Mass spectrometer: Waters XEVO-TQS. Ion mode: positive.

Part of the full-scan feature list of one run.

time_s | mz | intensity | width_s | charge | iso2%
22 | 666.656 | 8.6e6 | 16 | - | -
38 | 752.170 | 4.8e7 | 13 | - | -
38 | 752.042 | 4.5e7 | 13 | - | -
38 | 752.106 | 4.4e7 | 13 | - | -
38 | 751.978 | 4.2e7 | 13 | - | -
38 | 752.234 | 4.2e7 | 13 | - | -
38 | 487.877 | 3.8e7 | 16 | - | -
38 | 488.261 | 3.8e7 | 25 | - | -
38 | 752.362 | 3.7e7 | 16 | - | -
38 | 488.133 | 3.6e7 | 16 | - | -
38 | 752.298 | 3.6e7 | 13 | - | -
38 | 709.477 | 3.4e7 | 19 | - | -
38 | 488.389 | 3.3e7 | 16 | - | -
38 | 488.453 | 3.2e7 | 28 | - | -
38 | 488.325 | 3.2e7 | 22 | - | -
38 | 488.197 | 3.0e7 | 19 | - | -
44 | 686.947 | 7.8e6 | 28 | - | -
47 | 570.451 | 7.7e6 | 19 | - | -
51 | 570.387 | 9.5e6 | 70 | - | -
51 | 460.543 | 9.4e6 | 95 | - | -
54 | 562.193 | 2.7e7 | 19 | - | -
54 | 518.410 | 2.0e7 | 22 | - | -
54 | 606.424 | 1.8e7 | 139 | - | -
54 | 606.168 | 1.7e7 | 79 | - | -
54 | 562.257 | 1.6e7 | 117 | - | -
54 | 606.552 | 1.6e7 | 47 | - | -
54 | 628.443 | 1.6e7 | 127 | - | -
54 | 606.488 | 1.6e7 | 165 | - | -
54 | 561.937 | 1.5e7 | 28 | - | -
54 | 628.507 | 1.5e7 | 25 | - | -
54 | 562.065 | 1.5e7 | 120 | - | -
54 | 496.390 | 1.5e7 | 244 | - | -
54 | 628.187 | 1.4e7 | 32 | - | -
54 | 540.622 | 1.4e7 | 149 | - | -
54 | 584.789 | 1.4e7 | 177 | - | -
54 | 518.090 | 1.4e7 | 114 | - | -
54 | 496.454 | 1.3e7 | 32 | - | -
54 | 518.026 | 1.3e7 | 19 | - | -
54 | 583.957 | 1.3e7 | 225 | - | -
54 | 584.981 | 1.2e7 | 44 | - | -
54 | 518.474 | 1.2e7 | 326 | - | -
54 | 584.853 | 1.1e7 | 47 | - | -
54 | 583.829 | 1.1e7 | 44 | - | -
54 | 711.206 | 1.1e7 | 534 | - | -
54 | 474.562 | 1.0e7 | 73 | - | -
54 | 474.498 | 1.0e7 | 117 | - | -
54 | 540.814 | 9.6e6 | 41 | - | -
54 | 622.682 | 9.1e6 | 25 | - | -
57 | 474.242 | 1.1e7 | 386 | - | -
57 | 460.095 | 9.1e6 | 168 | - | -
60 | 628.763 | 1.0e7 | 22 | - | -
60 | 542.350 | 8.0e6 | 25 | - | -
60 | 528.012 | 7.5e6 | 85 | - | -
66 | 334.884 | 9.0e6 | 28 | - | -
66 | 711.334 | 8.3e6 | 57 | - | -
66 | 555.216 | 7.2e6 | 60 | - | -
70 | 516.682 | 9.8e6 | 73 | - | -
70 | 578.708 | 8.4e6 | 35 | - | -
73 | 402.611 | 9.6e6 | 326 | - | -
73 | 460.223 | 9.4e6 | 183 | - | -
73 | 430.457 | 8.4e6 | 51 | - | -
73 | 387.824 | 7.5e6 | 22 | - | -
73 | 139.817 | 7.2e6 | 13 | - | -
76 | 326.626 | 7.6e6 | 133 | - | -
76 | 570.259 | 7.6e6 | 51 | - | -
79 | 473.986 | 9.0e6 | 41 | - | -
79 | 408.309 | 8.5e6 | 41 | - | -
79 | 140.137 | 8.2e6 | 76 | - | -
79 | 570.515 | 7.2e6 | 19 | - | -
82 | 570.451 | 9.6e6 | 70 | - | -
82 | 584.917 | 8.8e6 | 25 | - | -
82 | 460.608 | 7.2e6 | 70 | - | -
85 | 628.955 | 8.1e6 | 22 | - | -
85 | 570.323 | 7.9e6 | 51 | - | -
85 | 240.586 | 7.1e6 | 25 | - | -
89 | 628.379 | 1.0e7 | 139 | - | -
89 | 239.754 | 8.4e6 | 63 | - | -
92 | 518.154 | 1.2e7 | 92 | - | -
92 | 474.114 | 1.0e7 | 66 | - | -
92 | 555.088 | 7.7e6 | 25 | - | -
95 | 584.725 | 1.1e7 | 177 | - | -
95 | 430.265 | 9.2e6 | 47 | - | -
95 | 430.329 | 9.2e6 | 60 | - | -
95 | 583.893 | 7.4e6 | 19 | - | -
95 | 555.024 | 7.1e6 | 35 | - | -
98 | 474.434 | 1.1e7 | 196 | - | -
98 | 488.325 | 6.9e6 | 32 | - | -
101 | 303.644 | 1.3e7 | 193 | - | -
101 | 325.921 | 8.4e6 | 79 | - | -
101 | 139.881 | 7.9e6 | 38 | - | -
101 | 528.716 | 7.7e6 | 41 | - | -
104 | 388.592 | 8.9e6 | 133 | - | -
108 | 487.941 | 8.6e6 | 108 | - | -
108 | 584.853 | 8.5e6 | 19 | - | -
108 | 622.682 | 8.3e6 | 35 | - | -
111 | 584.917 | 9.3e6 | 79 | - | -
111 | 540.814 | 8.0e6 | 16 | - | -
111 | 561.873 | 7.5e6 | 22 | - | -
111 | 561.937 | 7.2e6 | 44 | - | -
111 | 488.005 | 7.2e6 | 35 | - | -
